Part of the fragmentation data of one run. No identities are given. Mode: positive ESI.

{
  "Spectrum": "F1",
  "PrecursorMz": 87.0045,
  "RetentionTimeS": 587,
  "msms": [[69.0705, 100], [72.9378, 38], [87.0046, 11], [53.0029, 8], [77.9993, 5], [58.9616, 5], [67.0550, 3], [56.0407, 2], [60.0195, 2]]
}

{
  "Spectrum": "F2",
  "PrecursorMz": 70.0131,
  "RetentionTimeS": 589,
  "msms": [[56.9656, 100], [67.5106, 64], [58.5053, 46], [57.9355, 3], [68.0126, 1], [63.0960, 1], [55.3665, 1]]
}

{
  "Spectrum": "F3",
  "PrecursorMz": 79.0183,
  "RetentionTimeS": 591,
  "msms": [[79.0218, 100], [63.9984, 88], [56.9655, 66], [67.5106, 42], [53.0393, 36], [61.0114, 24], [76.5157, 21], [58.5054, 17], [53.0029, 8], [77.0391, 7]]
}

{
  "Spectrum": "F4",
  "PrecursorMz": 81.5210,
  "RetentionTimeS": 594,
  "msms": [[79.0548, 100], [56.9656, 60], [53.0394, 23], [65.0393, 5], [53.0030, 5], [66.0471, 3], [79.0183, 2], [54.0427, 1], [70.0130, 1], [54.0347, 1]]
}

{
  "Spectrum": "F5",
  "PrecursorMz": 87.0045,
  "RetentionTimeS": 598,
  "msms": [[69.0705, 100], [72.9377, 36], [87.0046, 11], [53.0029, 8], [59.0498, 4], [67.0549, 3]]
}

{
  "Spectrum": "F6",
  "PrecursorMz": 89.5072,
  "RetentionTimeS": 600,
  "msms": [[87.0045, 100], [72.9377, 73], [77.9993, 28], [71.9298, 25], [55.9352, 8], [68.9528, 6], [74.9982, 6], [60.9583, 6], [72.0449, 4], [72.0814, 4]]
}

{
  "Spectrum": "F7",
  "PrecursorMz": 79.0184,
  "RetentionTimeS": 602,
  "msms": [[79.0218, 100], [63.9985, 85], [56.9656, 65], [67.5106, 51], [58.5053, 33], [53.0394, 32], [61.0114, 26], [76.5159, 21], [77.0392, 9], [62.0192, 9]]
}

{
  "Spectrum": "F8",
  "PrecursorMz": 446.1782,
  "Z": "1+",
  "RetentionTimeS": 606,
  "msms": [[446.1795, 100], [428.1674, 42], [298.1046, 25], [316.1164, 10], [372.1166, 6], [298.3289, 6], [215.2401, 5], [166.1033, 5], [97.0649, 5], [58.9780, 4]]
}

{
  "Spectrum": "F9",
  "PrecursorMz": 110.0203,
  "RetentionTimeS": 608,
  "msms": [[87.0046, 100], [77.9994, 26], [96.0101, 11], [68.0585, 9], [67.0552, 6], [72.9380, 5], [82.0740, 5], [90.9484, 4], [82.9880, 3], [105.0043, 3]]
}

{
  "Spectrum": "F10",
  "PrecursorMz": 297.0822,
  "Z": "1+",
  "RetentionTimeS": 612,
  "msms": [[281.0504, 100], [283.0309, 64], [226.0976, 28], [272.1046, 26], [244.1089, 20], [158.8495, 18], [107.1127, 15], [63.0391, 13]]
}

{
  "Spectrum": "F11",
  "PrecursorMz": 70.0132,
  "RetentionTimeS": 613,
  "msms": [[56.9655, 100], [67.5105, 65], [58.5053, 43], [57.9354, 2], [67.2432, 1], [68.0124, 1]]
}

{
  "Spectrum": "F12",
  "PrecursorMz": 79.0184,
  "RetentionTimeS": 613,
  "msms": [[79.0218, 100], [63.9984, 80], [56.9655, 62], [67.5105, 44], [53.0394, 34], [58.5054, 33], [61.0114, 22], [76.5156, 14], [77.0392, 8], [62.0190, 6]]
}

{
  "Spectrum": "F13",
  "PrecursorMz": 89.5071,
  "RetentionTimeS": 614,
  "msms": [[87.0045, 100], [72.9377, 67], [77.9994, 34], [71.9299, 19], [55.9352, 13], [74.9982, 9], [68.9526, 4], [83.8795, 4], [54.0215, 3], [50.9025, 3]]
}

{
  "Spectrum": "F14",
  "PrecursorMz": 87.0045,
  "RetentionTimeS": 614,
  "msms": [[69.0706, 100], [72.9378, 35], [87.0045, 15], [53.0029, 8], [77.9992, 3], [62.0495, 2]]
}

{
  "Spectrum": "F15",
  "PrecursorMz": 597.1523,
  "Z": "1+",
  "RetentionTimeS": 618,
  "msms": [[182.0495, 100], [250.1119, 81], [194.0492, 13], [69.0706, 6], [92.0368, 3], [250.0711, 3], [124.0395, 3], [167.1955, 2], [107.1398, 2], [384.9803, 2]]
}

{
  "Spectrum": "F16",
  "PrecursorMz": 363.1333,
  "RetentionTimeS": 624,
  "msms": [[120.0446, 100], [226.0862, 27], [121.0480, 24], [198.0914, 23], [208.0755, 15], [180.0801, 6], [156.0809, 5], [184.0755, 5], [170.0961, 4], [170.0601, 4]]
}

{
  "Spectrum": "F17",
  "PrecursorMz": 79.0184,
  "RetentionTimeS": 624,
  "msms": [[79.0218, 100], [63.9984, 77], [56.9655, 60], [67.5105, 34], [53.0394, 33], [58.5053, 22], [76.5158, 22], [61.0114, 19], [77.0391, 7], [53.0030, 7]]
}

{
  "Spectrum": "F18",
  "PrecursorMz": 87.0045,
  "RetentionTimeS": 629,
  "msms": [[69.0705, 100], [72.9378, 33], [87.0046, 14], [53.0029, 9], [77.9996, 4], [58.9615, 4]]
}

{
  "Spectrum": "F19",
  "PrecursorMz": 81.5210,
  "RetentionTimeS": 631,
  "msms": [[79.0548, 100], [56.9655, 65], [53.0393, 26], [65.0392, 4], [53.0029, 4], [66.0471, 3], [79.0182, 1], [55.0550, 1], [54.0425, 1], [51.0236, 1]]
}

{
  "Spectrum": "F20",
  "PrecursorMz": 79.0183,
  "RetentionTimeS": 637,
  "msms": [[79.0218, 100], [63.9985, 73], [56.9656, 65], [67.5106, 39], [53.0394, 38], [58.5054, 33], [61.0114, 26], [76.5156, 15], [77.0393, 9], [53.0030, 8]]
}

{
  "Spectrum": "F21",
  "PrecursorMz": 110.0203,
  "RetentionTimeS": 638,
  "msms": [[87.0045, 100], [77.9994, 27], [96.0098, 8], [68.0582, 7], [67.0549, 4], [72.9378, 4], [82.0740, 3], [90.9483, 2], [93.0453, 2], [68.9432, 2]]
}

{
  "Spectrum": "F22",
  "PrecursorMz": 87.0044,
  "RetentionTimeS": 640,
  "msms": [[69.0705, 100], [72.9378, 31], [87.0047, 13], [53.0029, 9], [77.9994, 3], [58.9615, 2]]
}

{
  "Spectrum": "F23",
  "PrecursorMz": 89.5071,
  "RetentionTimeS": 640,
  "msms": [[87.0046, 100], [72.9378, 60], [71.9300, 21], [77.9995, 20], [74.9982, 11], [55.9352, 11], [60.9583, 7], [68.9527, 5], [72.0812, 3]]
}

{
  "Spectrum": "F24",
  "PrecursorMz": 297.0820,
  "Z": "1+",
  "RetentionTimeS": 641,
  "msms": [[281.0508, 100], [283.0292, 95], [92.0309, 24], [91.0581, 22], [204.9928, 21], [143.8801, 19], [73.0476, 17], [111.0174, 16]]
}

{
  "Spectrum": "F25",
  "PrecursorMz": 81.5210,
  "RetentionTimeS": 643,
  "msms": [[79.0548, 100], [56.9655, 77], [53.0394, 23], [53.0029, 5], [65.0392, 4], [66.0471, 4], [79.0184, 3], [54.0345, 2], [55.0549, 2], [65.9940, 1]]
}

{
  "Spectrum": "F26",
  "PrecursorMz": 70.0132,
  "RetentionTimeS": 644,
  "msms": [[56.9656, 100], [67.5106, 66], [58.5054, 43], [57.9355, 3]]
}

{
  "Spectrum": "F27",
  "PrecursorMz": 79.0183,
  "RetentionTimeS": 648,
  "msms": [[79.0218, 100], [63.9985, 88], [56.9656, 84], [67.5106, 42], [58.5053, 35], [53.0394, 26], [61.0114, 21], [76.5158, 14], [62.0191, 7], [53.0029, 6]]
}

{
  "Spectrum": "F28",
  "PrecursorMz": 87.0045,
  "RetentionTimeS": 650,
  "msms": [[69.0705, 100], [72.9378, 35], [87.0045, 18], [53.0031, 9], [67.0551, 5], [58.9617, 5], [59.0499, 5]]
}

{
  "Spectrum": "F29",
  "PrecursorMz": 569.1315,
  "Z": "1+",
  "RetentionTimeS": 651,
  "msms": [[105.0338, 100], [106.0290, 34], [124.0394, 34], [166.0498, 19], [330.0367, 15], [109.0286, 3], [226.0863, 3], [184.0747, 3], [118.0653, 2], [81.0339, 2]]
}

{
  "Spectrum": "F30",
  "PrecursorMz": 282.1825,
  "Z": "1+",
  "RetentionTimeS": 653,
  "msms": [[238.1742, 100], [75.9595, 94], [155.1580, 86], [64.9382, 86], [64.0091, 75], [53.0627, 74]]
}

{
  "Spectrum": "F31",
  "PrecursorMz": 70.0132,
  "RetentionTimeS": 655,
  "msms": [[56.9655, 100], [67.5106, 65], [58.5053, 45], [57.9355, 3]]
}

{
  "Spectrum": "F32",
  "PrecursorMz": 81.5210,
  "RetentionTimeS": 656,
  "msms": [[56.9655, 100], [79.0548, 97], [53.0394, 23], [65.0393, 4], [66.0470, 4], [53.0030, 4], [79.0183, 3], [54.0345, 3], [70.0133, 2], [68.0122, 2]]
}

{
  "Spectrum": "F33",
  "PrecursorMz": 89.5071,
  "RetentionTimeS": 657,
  "msms": [[87.0045, 100], [72.9377, 61], [77.9992, 34], [71.9298, 19], [55.9352, 10], [74.9983, 8], [60.9583, 5], [68.9528, 5], [72.0817, 4], [71.9268, 4]]
}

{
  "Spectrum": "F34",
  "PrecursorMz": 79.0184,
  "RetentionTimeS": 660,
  "msms": [[79.0218, 100], [63.9984, 76], [56.9655, 72], [67.5106, 48], [58.5053, 40], [53.0394, 29], [61.0114, 20], [76.5157, 15], [77.0392, 6], [57.9355, 5]]
}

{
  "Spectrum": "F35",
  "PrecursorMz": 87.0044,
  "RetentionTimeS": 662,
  "msms": [[69.0705, 100], [72.9378, 37], [87.0044, 10], [53.0029, 9], [77.9993, 5], [67.0547, 5], [55.9352, 4], [58.9617, 3], [56.9655, 3], [52.0424, 3]]
}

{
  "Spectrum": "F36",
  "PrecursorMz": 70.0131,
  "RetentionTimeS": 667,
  "msms": [[56.9655, 100], [67.5105, 63], [58.5053, 47], [57.9356, 3], [51.9252, 1], [50.6219, 1]]
}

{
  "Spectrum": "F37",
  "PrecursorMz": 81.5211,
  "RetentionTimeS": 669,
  "msms": [[79.0548, 100], [56.9655, 98], [53.0394, 22], [66.0469, 5], [65.0392, 4], [53.0029, 4], [79.0184, 3], [54.0347, 3], [55.0552, 1], [77.0387, 1]]
}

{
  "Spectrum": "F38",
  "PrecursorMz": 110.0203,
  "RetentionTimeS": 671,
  "msms": [[87.0046, 100], [77.9994, 30], [68.0584, 9], [96.0098, 9], [82.0738, 6], [67.0549, 4], [82.0658, 3], [72.9377, 3], [68.9528, 3], [90.9486, 3]]
}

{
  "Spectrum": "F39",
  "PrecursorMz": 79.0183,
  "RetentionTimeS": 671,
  "msms": [[79.0218, 100], [56.9655, 72], [63.9984, 68], [67.5105, 49], [58.5053, 29], [53.0394, 23], [61.0114, 22], [76.5158, 19], [77.0392, 8], [53.0029, 8]]
}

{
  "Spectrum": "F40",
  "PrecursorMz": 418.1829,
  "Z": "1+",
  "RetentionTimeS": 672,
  "msms": [[418.1832, 100], [295.1515, 85], [146.0214, 35], [195.0037, 6], [184.0739, 6], [249.2837, 6], [211.0959, 5], [87.9842, 4], [68.9650, 4]]
}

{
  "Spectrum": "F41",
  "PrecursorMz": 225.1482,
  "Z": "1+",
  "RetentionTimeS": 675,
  "msms": [[225.1482, 100], [127.1521, 3], [127.0392, 3]]
}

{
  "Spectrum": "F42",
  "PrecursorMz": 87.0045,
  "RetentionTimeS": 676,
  "msms": [[69.0706, 100], [72.9377, 27], [87.0045, 11], [53.0030, 8], [67.0547, 4], [56.9655, 3], [75.8945, 3]]
}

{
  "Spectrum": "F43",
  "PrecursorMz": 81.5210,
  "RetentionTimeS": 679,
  "msms": [[56.9655, 100], [79.0548, 76], [53.0393, 20], [53.0029, 3], [66.0470, 3], [65.0392, 3], [79.0185, 3], [54.0346, 2], [55.0550, 1], [54.0429, 1]]
}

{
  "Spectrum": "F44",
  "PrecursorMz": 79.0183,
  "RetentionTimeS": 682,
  "msms": [[79.0218, 100], [63.9984, 89], [56.9655, 83], [67.5105, 58], [58.5053, 30], [53.0394, 29], [61.0114, 22], [76.5158, 12], [53.0029, 7], [77.0390, 7]]
}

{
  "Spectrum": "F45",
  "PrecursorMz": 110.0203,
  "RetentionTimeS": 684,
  "msms": [[87.0046, 100], [77.9994, 25], [68.0581, 7], [96.0099, 7], [90.9482, 5], [67.0550, 5], [68.9434, 3], [72.9379, 3], [74.9984, 2], [82.0740, 2]]
}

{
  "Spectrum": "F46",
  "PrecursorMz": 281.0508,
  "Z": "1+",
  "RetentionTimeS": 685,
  "msms": [[281.0509, 100], [266.9995, 17], [265.0194, 13], [159.9020, 8], [114.1525, 8]]
}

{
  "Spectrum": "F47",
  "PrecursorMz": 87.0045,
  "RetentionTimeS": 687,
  "msms": [[69.0705, 100], [72.9376, 33], [87.0045, 15], [53.0030, 11], [58.9617, 6], [52.9430, 3]]
}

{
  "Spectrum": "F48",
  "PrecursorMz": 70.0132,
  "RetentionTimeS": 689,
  "msms": [[56.9656, 100], [67.5106, 63], [58.5054, 49], [57.9356, 2], [68.0121, 2]]
}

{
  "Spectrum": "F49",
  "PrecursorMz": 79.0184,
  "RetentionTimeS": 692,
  "msms": [[79.0218, 100], [63.9985, 73], [56.9656, 71], [67.5106, 46], [58.5053, 36], [53.0394, 24], [61.0113, 21], [76.5158, 20], [62.0192, 7], [77.0391, 6]]
}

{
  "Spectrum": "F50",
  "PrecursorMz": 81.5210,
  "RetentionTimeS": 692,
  "msms": [[56.9656, 100], [79.0548, 81], [53.0394, 20], [66.0470, 4], [53.0029, 3], [65.0392, 3], [79.0185, 3], [70.0133, 2], [54.0345, 2], [55.0549, 2]]
}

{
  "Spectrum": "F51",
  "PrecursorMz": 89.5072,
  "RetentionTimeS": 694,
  "msms": [[87.0046, 100], [72.9377, 48], [77.9992, 27], [71.9302, 14], [55.9353, 7], [74.9984, 5], [60.9586, 5], [72.0817, 4], [68.9531, 3], [87.1230, 3]]
}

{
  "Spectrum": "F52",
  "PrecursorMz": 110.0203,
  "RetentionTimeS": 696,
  "msms": [[87.0045, 100], [77.9993, 32], [96.0097, 10], [68.0582, 6], [67.0549, 5], [90.9481, 5], [72.9378, 3], [82.0735, 2], [82.0660, 2], [100.0244, 2]]
}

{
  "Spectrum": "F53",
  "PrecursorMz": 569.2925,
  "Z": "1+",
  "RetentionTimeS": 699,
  "msms": [[569.2920, 100], [295.1527, 32], [297.1303, 14], [167.0678, 7], [472.1903, 7], [282.9814, 6], [53.0678, 6], [55.9463, 5]]
}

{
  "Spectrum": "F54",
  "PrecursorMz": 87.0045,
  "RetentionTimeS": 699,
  "msms": [[69.0705, 100], [72.9377, 30], [87.0046, 12], [53.0030, 7], [77.9994, 6], [58.9616, 5], [85.0072, 4], [67.0552, 3], [78.0755, 2], [65.0299, 2]]
}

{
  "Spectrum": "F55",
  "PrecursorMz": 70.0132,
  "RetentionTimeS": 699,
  "msms": [[56.9655, 100], [67.5105, 71], [58.5053, 41], [57.9356, 2], [59.0069, 1], [68.0120, 1], [59.1144, 1]]
}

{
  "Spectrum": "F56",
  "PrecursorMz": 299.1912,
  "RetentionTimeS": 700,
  "msms": [[233.1886, 100], [255.1833, 59], [110.0720, 14], [62.0609, 7], [281.0534, 6], [281.2332, 6], [82.0533, 6], [233.1113, 5], [253.7793, 4]]
}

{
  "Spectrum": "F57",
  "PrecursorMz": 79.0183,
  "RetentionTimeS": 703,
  "msms": [[79.0218, 100], [63.9984, 75], [56.9655, 65], [67.5105, 47], [58.5053, 31], [53.0393, 25], [61.0113, 23], [76.5158, 14], [57.9355, 7], [62.0193, 6]]
}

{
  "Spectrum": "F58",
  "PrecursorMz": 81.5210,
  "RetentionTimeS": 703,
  "msms": [[56.9655, 100], [79.0548, 81], [53.0394, 22], [66.0471, 4], [65.0393, 3], [79.0184, 3], [53.0030, 3], [54.0346, 2], [55.0550, 2]]
}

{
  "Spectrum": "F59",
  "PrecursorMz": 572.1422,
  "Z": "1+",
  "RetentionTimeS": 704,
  "msms": [[120.0446, 100], [94.0292, 17], [213.0659, 14], [226.0864, 4], [146.0237, 2], [180.0654, 2], [184.0742, 2], [344.0524, 2], [118.0655, 2], [127.0394, 2]]
}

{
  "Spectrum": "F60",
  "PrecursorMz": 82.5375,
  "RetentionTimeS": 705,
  "msms": [[55.0550, 100], [80.0581, 13], [71.0298, 11], [56.9656, 8], [53.0394, 4], [72.9377, 4], [53.0030, 4], [51.9974, 2]]
}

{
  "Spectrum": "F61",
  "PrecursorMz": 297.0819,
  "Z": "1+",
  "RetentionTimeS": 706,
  "msms": [[281.0503, 100], [283.0312, 36], [265.0220, 17], [289.9110, 15], [246.2512, 12], [91.9517, 11]]
}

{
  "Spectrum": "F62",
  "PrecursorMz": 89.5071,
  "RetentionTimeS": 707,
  "msms": [[87.0045, 100], [72.9377, 55], [77.9994, 24], [71.9299, 15], [74.9981, 12], [55.9351, 10]]
}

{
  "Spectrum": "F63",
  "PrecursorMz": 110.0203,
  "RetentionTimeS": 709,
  "msms": [[87.0045, 100], [77.9993, 28], [96.0098, 9], [68.0585, 5], [67.0550, 4], [72.9379, 3], [90.9484, 3], [82.0738, 2], [68.9526, 2], [82.0661, 2]]
}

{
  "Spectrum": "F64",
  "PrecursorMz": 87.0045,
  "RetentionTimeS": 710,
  "msms": [[69.0705, 100], [72.9379, 34], [87.0045, 16], [53.0030, 10], [59.0500, 4], [67.0550, 4], [58.9615, 4]]
}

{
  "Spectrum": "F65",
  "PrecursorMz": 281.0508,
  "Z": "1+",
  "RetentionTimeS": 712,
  "msms": [[281.0509, 100], [265.0175, 14], [73.0474, 10], [85.1199, 8]]
}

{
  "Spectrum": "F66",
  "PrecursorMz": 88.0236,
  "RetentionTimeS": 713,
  "msms": [[70.0658, 100], [70.0739, 38], [86.0069, 33], [74.9382, 16], [56.9656, 14]]
}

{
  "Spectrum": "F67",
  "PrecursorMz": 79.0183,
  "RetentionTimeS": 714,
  "msms": [[79.0218, 100], [56.9655, 92], [63.9984, 90], [67.5105, 63], [58.5053, 39], [53.0394, 28], [61.0114, 25], [76.5158, 12], [77.0393, 10], [53.0029, 7]]
}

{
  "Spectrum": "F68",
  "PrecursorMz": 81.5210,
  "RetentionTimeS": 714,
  "msms": [[56.9656, 100], [79.0548, 84], [53.0394, 20], [65.0392, 5], [53.0029, 4], [66.0471, 4], [70.0133, 2], [68.0123, 2], [54.0346, 2], [79.0186, 2]]
}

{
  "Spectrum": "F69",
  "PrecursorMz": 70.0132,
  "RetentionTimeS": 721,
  "msms": [[56.9656, 100], [67.5106, 62], [58.5054, 46], [57.9357, 3], [68.5129, 1], [52.0460, 1]]
}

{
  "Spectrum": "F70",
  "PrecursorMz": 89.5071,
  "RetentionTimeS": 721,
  "msms": [[87.0045, 100], [72.9377, 66], [77.9992, 31], [71.9299, 17], [74.9981, 12], [55.9351, 7], [65.9930, 4], [72.0814, 4], [60.9585, 3]]
}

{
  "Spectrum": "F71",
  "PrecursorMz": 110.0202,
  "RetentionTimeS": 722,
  "msms": [[87.0045, 100], [77.9992, 24], [68.0581, 7], [96.0096, 7], [67.0548, 5], [72.9378, 4], [90.9480, 4], [68.9436, 3], [82.0658, 3], [82.0736, 2]]
}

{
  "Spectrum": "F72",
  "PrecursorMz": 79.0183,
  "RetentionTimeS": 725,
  "msms": [[79.0218, 100], [63.9984, 94], [56.9655, 84], [58.5053, 51], [67.5105, 50], [53.0394, 30], [61.0113, 26], [76.5157, 22], [77.0392, 11], [53.0029, 8]]
}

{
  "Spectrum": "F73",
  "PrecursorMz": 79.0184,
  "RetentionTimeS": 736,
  "msms": [[79.0218, 100], [63.9985, 83], [56.9656, 80], [67.5106, 62], [58.5054, 37], [53.0394, 29], [61.0114, 24], [76.5158, 21], [53.0029, 8], [77.0392, 8]]
}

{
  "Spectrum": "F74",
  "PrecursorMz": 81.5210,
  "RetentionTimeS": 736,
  "msms": [[56.9656, 100], [79.0548, 83], [53.0394, 22], [53.0030, 5], [65.0393, 4], [79.0186, 3], [66.0470, 2], [54.0346, 2], [74.9760, 2], [68.0123, 1]]
}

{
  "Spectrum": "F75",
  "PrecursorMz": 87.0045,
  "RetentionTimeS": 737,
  "msms": [[69.0705, 100], [72.9377, 26], [87.0046, 11], [53.0029, 11], [85.0073, 8], [59.0496, 4], [70.9019, 3]]
}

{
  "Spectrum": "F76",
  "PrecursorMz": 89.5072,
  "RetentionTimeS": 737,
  "msms": [[87.0046, 100], [72.9377, 57], [77.9994, 30], [71.9299, 11], [74.9982, 11], [55.9351, 10], [71.9409, 5], [60.9584, 5], [78.8839, 3], [62.9171, 2]]
}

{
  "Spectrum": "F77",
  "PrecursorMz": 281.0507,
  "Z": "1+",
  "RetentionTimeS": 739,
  "msms": [[281.0506, 100], [265.0196, 15], [266.9989, 15], [95.8628, 12], [130.1237, 12], [187.7914, 11]]
}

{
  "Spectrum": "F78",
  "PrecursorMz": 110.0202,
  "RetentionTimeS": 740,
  "msms": [[87.0045, 100], [77.9993, 27], [96.0096, 7], [90.9481, 6], [68.0583, 5], [72.9378, 4], [67.0549, 4], [82.0738, 3], [68.9432, 2], [68.9525, 1]]
}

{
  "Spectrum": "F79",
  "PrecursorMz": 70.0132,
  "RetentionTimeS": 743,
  "msms": [[56.9656, 100], [67.5106, 76], [58.5053, 49], [57.9356, 3]]
}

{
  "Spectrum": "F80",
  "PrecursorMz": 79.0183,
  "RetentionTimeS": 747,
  "msms": [[79.0218, 100], [63.9984, 91], [56.9655, 81], [67.5106, 45], [58.5053, 42], [53.0393, 31], [61.0113, 27], [76.5157, 17], [77.0393, 8], [51.0236, 7]]
}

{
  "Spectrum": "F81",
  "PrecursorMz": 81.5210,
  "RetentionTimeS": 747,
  "msms": [[56.9655, 100], [79.0548, 64], [53.0393, 16], [79.0184, 3], [65.0393, 3], [66.0471, 3], [53.0030, 3], [54.0347, 2], [55.0550, 1], [68.0124, 1]]
}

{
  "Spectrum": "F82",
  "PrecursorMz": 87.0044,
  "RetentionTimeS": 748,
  "msms": [[69.0705, 100], [72.9378, 31], [87.0048, 13], [53.0030, 9], [59.0500, 4], [77.9997, 3], [56.9768, 3], [67.9581, 3]]
}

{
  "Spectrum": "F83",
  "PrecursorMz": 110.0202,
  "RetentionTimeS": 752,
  "msms": [[87.0045, 100], [77.9994, 28], [96.0097, 9], [68.0583, 7], [67.0548, 4], [90.9482, 3], [82.0738, 3], [72.9378, 2], [68.9939, 1], [68.9357, 1]]
}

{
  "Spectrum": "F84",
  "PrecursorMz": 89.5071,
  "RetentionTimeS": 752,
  "msms": [[87.0045, 100], [72.9377, 53], [77.9993, 25], [55.9351, 14], [71.9300, 13], [74.9981, 13], [60.9582, 6], [72.0814, 4], [84.0032, 3], [84.8796, 3]]
}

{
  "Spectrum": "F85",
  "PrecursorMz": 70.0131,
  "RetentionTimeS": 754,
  "msms": [[56.9655, 100], [67.5105, 66], [58.5053, 53], [57.9355, 2], [52.6951, 1]]
}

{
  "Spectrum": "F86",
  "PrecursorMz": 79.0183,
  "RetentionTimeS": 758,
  "msms": [[79.0218, 100], [56.9656, 95], [63.9985, 94], [58.5053, 43], [67.5106, 42], [53.0394, 32], [61.0114, 26], [76.5157, 16], [62.0191, 9], [53.0029, 8]]
}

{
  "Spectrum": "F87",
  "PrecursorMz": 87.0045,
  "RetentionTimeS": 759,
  "msms": [[69.0705, 100], [72.9377, 22], [53.0029, 10], [87.0046, 8], [67.0550, 3], [57.9440, 3], [55.9351, 3]]
}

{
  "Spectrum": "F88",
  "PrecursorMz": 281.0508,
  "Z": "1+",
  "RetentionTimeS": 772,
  "msms": [[281.0504, 100], [266.9991, 17], [265.0202, 12], [73.0473, 7], [147.9167, 7]]
}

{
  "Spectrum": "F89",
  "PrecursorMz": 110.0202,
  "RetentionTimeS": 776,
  "msms": [[87.0045, 100], [77.9993, 32], [96.0097, 10], [90.9483, 5], [68.0582, 4], [72.9377, 3], [67.0548, 3], [82.0739, 3], [90.0328, 2], [93.0034, 2]]
}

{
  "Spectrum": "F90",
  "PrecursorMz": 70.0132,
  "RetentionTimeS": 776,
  "msms": [[56.9655, 100], [67.5105, 72], [58.5053, 51], [68.0122, 2], [57.9354, 2], [63.6594, 1], [63.5030, 1]]
}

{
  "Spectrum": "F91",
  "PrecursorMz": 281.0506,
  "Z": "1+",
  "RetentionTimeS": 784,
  "msms": [[281.0509, 100], [266.9992, 17], [136.0622, 17], [73.0473, 14], [91.0578, 14], [265.0179, 12], [74.8844, 12], [137.1717, 11], [144.1734, 11], [54.0524, 9]]
}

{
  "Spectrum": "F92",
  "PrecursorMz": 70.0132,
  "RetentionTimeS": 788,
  "msms": [[56.9656, 100], [67.5105, 69], [58.5053, 36], [57.9355, 2], [68.0123, 1], [54.7544, 1], [55.7882, 1]]
}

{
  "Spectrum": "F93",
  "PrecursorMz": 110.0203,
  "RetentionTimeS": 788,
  "msms": [[87.0046, 100], [77.9994, 25], [96.0097, 8], [68.0583, 5], [67.0549, 3], [72.9378, 3], [90.9482, 3], [82.0736, 2]]
}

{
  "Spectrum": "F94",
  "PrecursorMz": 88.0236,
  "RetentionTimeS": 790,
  "msms": [[70.0658, 100], [70.0739, 36], [86.0069, 26], [56.9656, 17], [85.0071, 17], [70.9423, 15], [70.0626, 13], [74.9887, 10], [58.0548, 9], [57.0289, 9]]
}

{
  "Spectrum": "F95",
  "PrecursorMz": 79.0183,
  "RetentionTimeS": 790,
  "msms": [[79.0218, 100], [63.9984, 88], [56.9655, 86], [67.5106, 43], [76.5157, 29], [58.5053, 29], [53.0394, 27], [61.0114, 21], [62.0192, 9], [77.0392, 7]]
}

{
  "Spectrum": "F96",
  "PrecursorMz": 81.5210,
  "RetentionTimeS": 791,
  "msms": [[56.9656, 100], [79.0548, 49], [53.0394, 13], [79.0185, 4], [53.0030, 3], [65.0393, 2], [54.0347, 2], [66.0471, 2], [55.0551, 1]]
}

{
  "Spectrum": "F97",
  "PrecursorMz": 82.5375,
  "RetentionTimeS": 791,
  "msms": [[55.0550, 100], [56.9655, 11], [71.0297, 10], [80.0582, 9], [53.0029, 5], [53.0394, 4], [80.0350, 3], [68.0123, 3], [72.9377, 3], [62.0245, 3]]
}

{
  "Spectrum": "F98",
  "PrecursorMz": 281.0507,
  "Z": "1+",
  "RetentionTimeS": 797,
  "msms": [[281.0506, 100], [266.9987, 15], [265.0197, 10], [198.8540, 9]]
}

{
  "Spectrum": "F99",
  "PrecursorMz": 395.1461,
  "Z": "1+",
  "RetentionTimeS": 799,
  "msms": [[395.1471, 100], [184.0737, 24], [119.0494, 10], [203.0720, 8], [273.0797, 8], [334.1121, 8]]
}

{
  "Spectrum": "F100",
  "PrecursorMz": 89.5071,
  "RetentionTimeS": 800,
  "msms": [[87.0045, 100], [72.9377, 46], [77.9993, 20], [74.9981, 12], [55.9351, 11], [71.9298, 9], [84.0034, 6], [65.9929, 4], [72.0814, 4], [60.9582, 3]]
}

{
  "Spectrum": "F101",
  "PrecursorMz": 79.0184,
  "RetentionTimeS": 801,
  "msms": [[79.0218, 100], [56.9656, 87], [63.9985, 76], [67.5106, 55], [58.5054, 35], [53.0394, 24], [61.0113, 24], [76.5157, 14], [77.0390, 7], [53.0031, 7]]
}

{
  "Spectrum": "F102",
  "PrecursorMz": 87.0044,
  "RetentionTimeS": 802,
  "msms": [[69.0705, 100], [72.9379, 38], [87.0046, 16], [53.0030, 6], [75.0706, 5], [70.8986, 4]]
}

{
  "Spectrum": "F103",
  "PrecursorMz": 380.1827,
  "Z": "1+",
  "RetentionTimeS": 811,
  "msms": [[208.1696, 100], [226.1802, 34], [362.1718, 28], [380.1837, 27], [282.2066, 13], [306.1471, 11], [324.1577, 4], [172.0968, 4], [336.2532, 4], [92.0304, 4]]
}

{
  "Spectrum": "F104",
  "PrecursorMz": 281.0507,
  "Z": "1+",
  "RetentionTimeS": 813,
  "msms": [[281.0505, 100], [266.9999, 18], [265.0200, 14], [165.0529, 8]]
}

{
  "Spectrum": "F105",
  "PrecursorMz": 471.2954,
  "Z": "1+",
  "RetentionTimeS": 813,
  "msms": [[146.9818, 100], [412.2223, 17], [86.0970, 13], [266.2479, 7], [184.0742, 3], [288.2300, 2]]
}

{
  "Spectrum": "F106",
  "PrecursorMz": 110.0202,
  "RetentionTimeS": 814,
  "msms": [[87.0045, 100], [77.9993, 31], [96.0099, 8], [68.0583, 6], [72.9377, 5], [90.9482, 3], [67.0549, 3], [82.0739, 2], [68.9435, 2], [88.0070, 1]]
}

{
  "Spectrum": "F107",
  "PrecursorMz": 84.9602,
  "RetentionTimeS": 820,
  "msms": [[56.9656, 100], [84.9602, 89], [71.9525, 50], [67.0549, 4], [57.0706, 2], [53.0030, 1], [63.9758, 1], [80.9235, 1]]
}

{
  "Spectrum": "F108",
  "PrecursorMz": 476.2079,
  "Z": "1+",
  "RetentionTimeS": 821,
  "msms": [[420.1821, 100], [402.1713, 23], [322.2052, 14], [154.9416, 10], [172.9522, 9], [136.9304, 6], [266.2477, 6], [184.0735, 4], [476.2078, 3], [358.1459, 3]]
}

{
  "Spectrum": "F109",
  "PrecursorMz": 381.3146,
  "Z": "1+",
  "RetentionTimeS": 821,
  "msms": [[363.3050, 100], [227.1432, 69], [381.3132, 59], [209.1325, 32], [223.1482, 27], [251.1790, 24], [184.0731, 21], [241.1587, 21], [237.1625, 17], [95.0861, 17]]
}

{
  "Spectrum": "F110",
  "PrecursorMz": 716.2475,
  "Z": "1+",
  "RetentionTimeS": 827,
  "msms": [[184.0735, 100], [400.1932, 49], [328.2628, 30], [86.0970, 12], [462.1502, 11], [314.9572, 9], [92.0369, 8], [423.0723, 6], [532.1761, 6], [76.9967, 4]]
}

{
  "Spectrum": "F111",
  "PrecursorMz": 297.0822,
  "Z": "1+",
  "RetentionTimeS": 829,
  "msms": [[281.0499, 100], [283.0312, 88], [135.6830, 14], [164.4784, 14], [92.0379, 13]]
}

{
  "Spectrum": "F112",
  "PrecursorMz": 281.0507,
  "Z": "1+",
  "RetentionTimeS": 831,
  "msms": [[281.0510, 100], [265.0194, 14], [266.9993, 12], [91.0581, 10], [73.0478, 9], [109.1020, 8], [144.0211, 7], [98.0612, 7], [130.0399, 7]]
}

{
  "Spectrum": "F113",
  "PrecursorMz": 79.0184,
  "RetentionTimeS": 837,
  "msms": [[79.0218, 100], [56.9655, 90], [63.9984, 78], [67.5105, 54], [58.5054, 32], [53.0393, 26], [61.0113, 26], [76.5157, 21], [53.0029, 10], [77.0392, 9]]
}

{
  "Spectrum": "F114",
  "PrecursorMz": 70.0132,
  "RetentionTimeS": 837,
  "msms": [[56.9656, 100], [67.5106, 62], [58.5054, 42], [57.9355, 3], [68.0120, 1]]
}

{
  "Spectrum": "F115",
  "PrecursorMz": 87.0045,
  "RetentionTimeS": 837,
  "msms": [[69.0706, 100], [72.9377, 18], [87.0046, 13], [53.0030, 7], [77.9994, 5], [61.0279, 4], [58.9617, 3], [66.0026, 3]]
}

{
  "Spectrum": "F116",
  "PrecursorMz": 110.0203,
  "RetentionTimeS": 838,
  "msms": [[87.0045, 100], [77.9993, 29], [96.0097, 9], [68.0583, 4], [72.9378, 4], [90.9483, 4], [67.0549, 3], [74.9982, 2], [82.0737, 2], [68.9435, 1]]
}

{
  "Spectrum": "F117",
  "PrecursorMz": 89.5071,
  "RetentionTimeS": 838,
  "msms": [[87.0046, 100], [72.9377, 44], [77.9994, 29], [74.9981, 13], [71.9300, 9], [55.9351, 8], [72.0813, 4], [71.9407, 3], [60.9584, 3], [58.9885, 3]]
}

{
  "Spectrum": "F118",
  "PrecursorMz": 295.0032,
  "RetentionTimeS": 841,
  "msms": [[252.9929, 100], [280.9878, 72], [295.0034, 57], [234.9819, 5], [201.0027, 2], [289.0216, 2], [106.0293, 1], [58.0205, 1], [54.0583, 1]]
}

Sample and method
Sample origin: Caenorhabditis elegans
Instrument: Q Exactive HF
Preparation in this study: Methanol extraction of lyophilized worm pellets or spent medium; Vanquish UHPLC, Hypersil GOLD C18, water-acetonitrile with 0.1% formic acid; Q Exactive HF, positive mode, MS2 acquisition.
Method: MS2 acquisition: top5
Genotype: wild type (N2)
Material: worm body (endo-metabolome)
Title: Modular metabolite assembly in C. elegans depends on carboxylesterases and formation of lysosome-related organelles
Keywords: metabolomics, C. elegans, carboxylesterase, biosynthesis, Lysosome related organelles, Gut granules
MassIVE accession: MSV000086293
